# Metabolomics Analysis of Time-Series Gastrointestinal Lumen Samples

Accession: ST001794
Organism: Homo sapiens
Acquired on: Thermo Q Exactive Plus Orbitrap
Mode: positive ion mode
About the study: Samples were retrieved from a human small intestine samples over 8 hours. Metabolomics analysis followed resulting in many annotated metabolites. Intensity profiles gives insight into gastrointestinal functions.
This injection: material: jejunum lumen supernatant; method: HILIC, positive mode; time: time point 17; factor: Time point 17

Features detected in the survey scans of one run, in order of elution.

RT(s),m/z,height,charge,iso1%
51,102.128,1.3e6,-,-
51,214.031,4.5e5,-,-
51,60.045,8.5e5,-,-
51,214.145,5.2e5,-,-
52,214.150,4.3e5,-,-
52,491.293,6.7e5,1,28
52,536.351,3.7e5,1,33
54,74.097,2.5e6,-,-
54,214.145,4.9e5,-,-
55,61.040,6.1e5,-,-
55,60.045,9.9e5,-,-
55,72.081,2.0e5,-,-
56,758.223,2.3e5,1,72
56,647.460,1.5e6,1,53
56,610.185,8.1e5,1,51
56,214.150,4.6e5,-,-
56,684.204,3.0e5,-,-
56,685.204,2.4e5,1,61
57,685.437,4.0e5,1,47
57,73.715,2.4e5,-,-
57,78.722,2.4e5,-,-
57,74.097,2.3e6,-,-
57,198.182,2.1e5,-,-
58,391.285,5.0e5,1,27
58,371.316,3.8e5,-,-
58,518.370,3.4e5,1,34
58,356.280,3.0e5,-,-
58,436.343,2.9e5,-,-
58,416.374,2.7e5,1,29
58,249.185,2.1e5,-,-
59,432.369,9.7e5,1,26
59,123.117,5.4e5,-,-
59,283.264,4.1e5,-,-
59,308.207,3.0e5,-,-
59,273.207,2.8e5,-,-
59,328.322,2.7e5,-,-
59,74.097,2.1e6,-,-
59,269.248,1.0e6,1,17
59,279.160,8.8e5,1,20
59,255.232,8.6e5,1,14
59,149.024,6.3e5,-,-
59,324.218,5.9e5,-,-
59,286.275,5.8e5,-,-
59,300.290,4.6e5,-,-
59,314.306,4.6e5,-,-
59,336.275,3.7e5,-,-
59,313.144,2.5e5,-,-
60,219.196,2.5e6,1,15
60,236.223,1.9e6,-,-
60,227.201,1.0e6,-,-
60,241.217,7.8e5,-,-
60,273.170,7.3e5,-,-
60,214.031,5.5e5,-,-
60,318.228,4.9e5,-,-
60,272.259,4.4e5,-,-
60,258.243,2.9e5,-,-
60,267.173,1.6e6,1,12
60,290.197,7.4e5,-,-
60,98.984,5.1e5,-,-
60,293.248,4.9e5,-,-
60,213.185,4.5e5,-,-
60,115.076,4.0e5,-,-
60,304.212,3.5e5,-,-
60,312.231,3.3e5,-,-
60,258.041,3.3e5,-,-
60,281.117,3.2e5,-,-
60,336.290,3.0e5,1,28
60,244.228,2.9e5,-,-
60,308.259,2.4e5,-,-
61,292.176,1.8e6,-,-
61,307.227,9.0e5,-,-
61,352.285,7.8e5,1,23
61,324.254,7.3e5,-,-
61,304.176,5.4e5,-,-
61,215.128,4.8e5,-,-
61,289.217,4.6e5,1,18
61,320.207,4.4e5,-,-
61,265.217,3.9e5,1,8
61,237.186,3.0e5,-,-
61,113.060,2.7e5,-,-
61,273.222,2.2e5,-,-
61,310.275,2.1e5,-,-
61,340.249,2.0e6,1,20
61,289.274,1.9e6,1,19
61,368.280,1.3e6,-,-
61,334.332,1.0e6,1,21
61,278.160,7.2e5,-,-
61,291.232,7.0e5,1,19
61,265.104,6.5e5,-,-
61,201.112,2.7e5,-,-
61,354.264,2.5e5,-,-
61,258.207,2.3e5,-,-
61,329.006,2.3e5,-,-
61,253.181,2.3e5,-,-
61,241.180,2.3e5,-,-
61,272.223,2.1e5,-,-
62,275.259,8.2e5,1,13
62,380.117,7.7e5,1,20
62,277.129,5.3e5,-,-
62,322.187,4.0e5,-,-
62,306.065,4.0e5,-,-
62,320.317,3.3e5,-,-
62,107.086,3.1e5,-,-
62,291.196,2.8e5,-,-
62,326.233,2.4e5,-,-
62,230.176,2.3e5,-,-
62,276.181,2.3e5,-,-
62,213.149,2.3e5,-,-
62,227.164,2.3e5,-,-
62,195.138,2.2e5,-,-
62,244.191,1.9e6,1,17
62,107.070,1.4e6,-,-
62,350.327,9.0e5,1,26
62,248.150,6.8e5,-,-
62,320.244,5.1e5,-,-
62,675.677,5.0e5,-,-
62,261.243,4.6e5,-,-
62,169.123,3.6e5,-,-
62,171.102,3.4e5,-,-
62,191.143,3.1e5,-,-
62,254.212,2.5e5,-,-
62,181.123,2.4e5,-,-
62,326.269,2.4e5,-,-
62,333.301,2.3e5,-,-
62,267.196,2.0e5,-,-
63,370.296,1.6e6,1,25
63,144.982,1.2e6,-,-
63,208.170,7.7e5,-,-
63,89.060,5.7e5,-,-
63,278.270,4.8e5,-,-
63,269.209,4.2e5,-,-
63,249.206,4.1e5,-,-
63,315.098,3.7e5,-,-
63,336.327,3.2e5,-,-
63,398.327,2.6e5,-,-
63,394.353,2.4e5,-,-
63,310.311,2.4e5,-,-
63,61.805,2.4e5,-,-
63,408.309,2.3e5,1,20
63,360.156,2.3e5,-,-
63,209.178,2.1e5,-,-
63,173.133,2.0e5,-,-
63,192.139,1.7e6,1,13
63,585.271,1.6e6,1,53
63,414.322,1.3e6,1,24
63,354.337,9.3e5,1,23
63,587.287,7.1e5,1,39
63,152.071,4.9e5,-,-
63,299.140,3.3e5,-,-
63,167.107,3.3e5,-,-
63,284.296,2.9e5,-,-
63,288.254,2.7e5,-,-
63,233.212,2.6e5,-,-
63,322.296,2.5e5,-,-
63,202.144,2.4e5,-,-
63,102.092,2.1e5,-,-
63,216.160,2.1e5,-,-
64,336.311,1.3e6,1,21
64,584.264,9.4e5,-,-
64,239.128,7.3e5,-,-
64,163.076,5.6e5,-,-
64,399.395,5.3e5,1,38
64,323.222,3.9e5,-,-
64,256.264,3.6e5,-,-
64,384.275,3.2e5,-,-
64,223.170,3.1e5,-,-
64,135.117,2.6e5,-,-
64,321.207,2.5e5,-,-
64,368.280,1.8e6,1,24
64,332.280,1.2e6,1,20
64,360.312,6.7e5,-,-
64,297.124,5.6e5,1,24
64,305.212,5.5e5,1,19
64,191.180,5.2e5,-,-
64,306.192,4.8e5,-,-
64,334.223,3.9e5,-,-
64,219.196,3.8e5,-,-
64,375.322,2.9e5,-,-
64,284.186,2.9e5,-,-
64,310.223,2.5e5,1,14
64,293.196,2.4e5,-,-
64,170.118,2.4e5,-,-
64,345.204,2.2e5,-,-
64,198.177,2.2e5,-,-
64,438.380,2.2e5,-,-
65,209.154,8.5e5,1,14
65,458.349,6.0e5,1,26
65,214.035,5.1e5,-,-
65,396.112,4.0e5,-,-
65,124.087,3.5e5,-,-
65,352.306,3.1e5,-,-
65,390.314,2.8e5,-,-
65,217.107,2.7e5,-,-
65,279.181,2.1e5,-,-
65,296.208,2.1e5,-,-
65,280.249,2.0e5,-,-
65,136.022,1.8e6,-,-
65,235.155,7.8e5,-,-
65,376.307,6.4e5,1,29
65,101.060,4.8e5,-,-
65,274.144,3.6e5,-,-
65,252.181,3.4e5,-,-
65,298.275,2.7e5,-,-
65,376.083,2.3e5,-,-
65,74.097,2.3e6,-,-
65,422.375,8.0e5,1,27
65,217.163,5.1e5,1,5
65,221.139,3.9e5,-,-
65,238.166,3.2e5,-,-
66,200.201,5.9e5,-,-
66,285.124,4.0e5,-,-
66,279.138,3.8e5,1,18
66,256.062,2.9e5,-,-
66,347.125,2.1e5,-,-
66,335.161,6.9e5,-,-
66,131.107,6.8e5,-,-
66,252.218,6.4e5,-,-
66,285.254,5.4e5,-,-
66,256.228,5.4e5,1,19
66,307.130,4.8e5,-,-
66,124.087,4.3e5,-,-
66,290.103,3.3e5,-,-
67,224.186,1.4e6,1,10
67,149.060,6.0e5,-,-
67,214.147,5.7e5,1,12
67,211.097,3.8e5,-,-
67,271.239,2.9e5,-,-
67,629.226,2.9e5,1,36
67,240.181,2.6e5,-,-
67,180.102,2.5e5,-,-
67,239.212,2.4e5,-,-
67,233.079,2.4e5,-,-
67,244.191,1.5e6,1,12
67,243.207,1.4e6,1,15
67,225.197,9.0e5,-,-
67,73.065,5.5e5,-,-
67,172.170,5.4e5,-,-
67,180.160,4.5e5,-,-
67,242.212,4.1e5,-,-
67,289.249,3.1e5,-,-
67,164.137,2.6e5,-,-
67,270.255,2.5e5,-,-
68,212.020,1.0e6,-,-
68,317.114,4.9e5,-,-
68,211.170,4.0e5,-,-
68,193.159,3.5e5,-,-
68,330.265,2.3e5,-,-
68,229.192,6.6e5,-,-
68,250.179,5.2e5,-,-
68,113.060,2.5e5,-,-
68,290.070,2.3e5,-,-
69,102.128,1.3e6,-,-
69,102.092,5.3e5,-,-
69,149.118,4.3e5,-,-
69,95.086,3.2e5,-,-
69,356.244,3.0e5,1,26
69,387.181,2.1e5,-,-
69,259.239,1.7e6,1,13
69,171.150,1.2e6,1,9
69,88.112,8.8e5,-,-
69,432.239,5.7e5,1,20
69,404.208,3.0e5,-,-
69,197.154,2.7e5,-,-
69,236.163,2.3e5,-,-
69,191.128,2.0e5,-,-
70,183.102,4.7e5,-,-
70,263.222,3.7e5,-,-
70,124.087,3.6e5,-,-
70,246.171,3.6e5,-,-
70,218.139,2.7e5,-,-
70,197.166,2.3e5,-,-
70,215.176,2.1e5,-,-
70,245.223,8.9e5,1,16
70,210.113,2.8e5,-,-
70,308.280,2.1e5,-,-
71,372.348,1.9e6,1,21
71,336.239,1.5e6,1,18
71,201.160,7.4e5,-,-
71,417.406,7.0e5,1,25
71,123.117,5.0e5,-,-
71,169.123,3.5e5,-,-
71,309.228,3.4e5,-,-
71,107.086,2.1e5,-,-
71,74.097,2.2e6,-,-
71,88.112,8.6e5,-,-
71,214.036,4.6e5,-,-
71,327.265,3.4e5,-,-
72,135.102,1.3e6,-,-
72,303.135,9.4e5,-,-
72,380.265,2.9e5,-,-
72,60.045,8.5e5,1,4
72,242.176,3.7e5,-,-
72,432.311,3.1e5,-,-
72,471.380,3.0e5,-,-
72,188.128,2.9e5,-,-
72,227.164,2.5e5,-,-
72,224.150,2.4e5,-,-
73,74.097,2.2e6,-,-
73,73.065,5.1e5,-,-
73,196.119,5.1e5,-,-
73,363.263,4.4e5,-,-
73,214.144,3.1e5,-,-
73,169.134,2.0e5,-,-
73,152.128,8.3e5,-,-
73,89.060,5.1e5,-,-
73,92.037,3.8e5,-,-
73,179.092,3.5e5,-,-
73,273.218,2.0e5,-,-
74,217.191,1.2e6,1,12
74,109.101,7.6e5,-,-
74,111.092,5.4e5,-,-
74,186.149,1.3e6,1,10
74,240.145,9.0e5,-,-
74,223.118,6.0e5,-,-
74,214.032,5.9e5,-,-
74,155.107,4.9e5,-,-
74,231.207,4.1e5,-,-
74,179.128,2.2e5,-,-
75,94.065,1.2e6,1,6
75,287.140,3.2e5,-,-
75,223.155,2.3e5,-,-
75,94.065,1.4e6,1,6
75,102.128,1.3e6,-,-
75,244.028,8.2e5,-,-
75,123.100,7.3e5,-,-
75,589.303,3.8e5,-,-
75,284.171,3.5e5,-,-
75,230.212,3.5e5,-,-
75,164.071,3.4e5,-,-
75,590.310,2.8e5,-,-
75,214.071,2.6e5,-,-
75,588.295,2.6e5,-,-
76,74.097,2.3e6,-,-
76,80.050,9.4e5,1,4
76,242.176,3.4e5,-,-
76,158.118,1.3e6,1,9
76,95.086,6.1e5,-,-
76,368.117,4.1e5,-,-
76,203.176,3.3e5,-,-
76,237.170,3.3e5,-,-
76,141.091,2.6e5,-,-
76,103.006,2.3e5,-,-
77,238.202,8.3e5,1,10
77,210.171,6.9e5,-,-
77,117.091,3.8e5,-,-
77,591.318,2.9e5,1,56
78,261.254,8.0e5,1,17
78,218.118,3.3e5,1,18
78,343.224,2.1e5,1,32
78,165.113,3.0e5,-,-
78,382.296,2.2e5,-,-
78,74.097,2.2e6,-,-
79,214.030,4.2e5,-,-
79,329.133,2.4e5,-,-
79,88.112,9.6e5,1,7
79,209.139,6.3e5,-,-
79,226.165,2.5e5,-,-
79,125.071,2.0e5,-,-
80,74.097,2.2e6,-,-
80,144.102,2.9e5,-,-
80,354.228,2.0e5,-,-
80,254.212,1.2e6,1,16
80,317.281,1.0e6,1,19
80,202.181,5.5e5,1,6
81,96.045,2.1e6,1,5
81,214.032,6.3e5,1,12
81,118.027,2.1e5,-,-
81,61.040,5.3e5,-,-
81,214.151,3.2e5,-,-
81,270.192,2.6e5,-,-
81,204.103,2.1e5,-,-
82,123.100,6.6e5,-,-
82,258.207,1.2e6,1,15
82,273.218,5.7e5,-,-
82,240.196,5.5e5,-,-
82,303.265,4.4e5,-,-
82,214.144,4.2e5,-,-
82,342.192,2.4e5,-,-
83,248.023,2.3e6,1,9
83,265.050,9.7e5,-,-
83,338.139,5.0e5,-,-
83,293.081,4.8e5,-,-
83,168.066,4.5e5,-,-
83,110.060,4.3e5,-,-
83,270.005,3.5e5,-,-
83,441.369,3.0e5,-,-
83,315.063,2.4e5,-,-
83,223.155,2.4e5,-,-
84,134.060,4.6e5,-,-
84,292.086,3.2e5,-,-
84,188.165,3.0e5,-,-
85,287.070,5.9e5,-,-
85,266.173,2.6e6,1,12
85,74.097,2.2e6,-,-
85,180.175,9.3e5,-,-
85,208.170,7.8e5,-,-
85,405.239,6.7e5,-,-
85,61.046,6.3e5,-,-
85,245.175,4.1e5,-,-
85,263.994,4.0e5,-,-
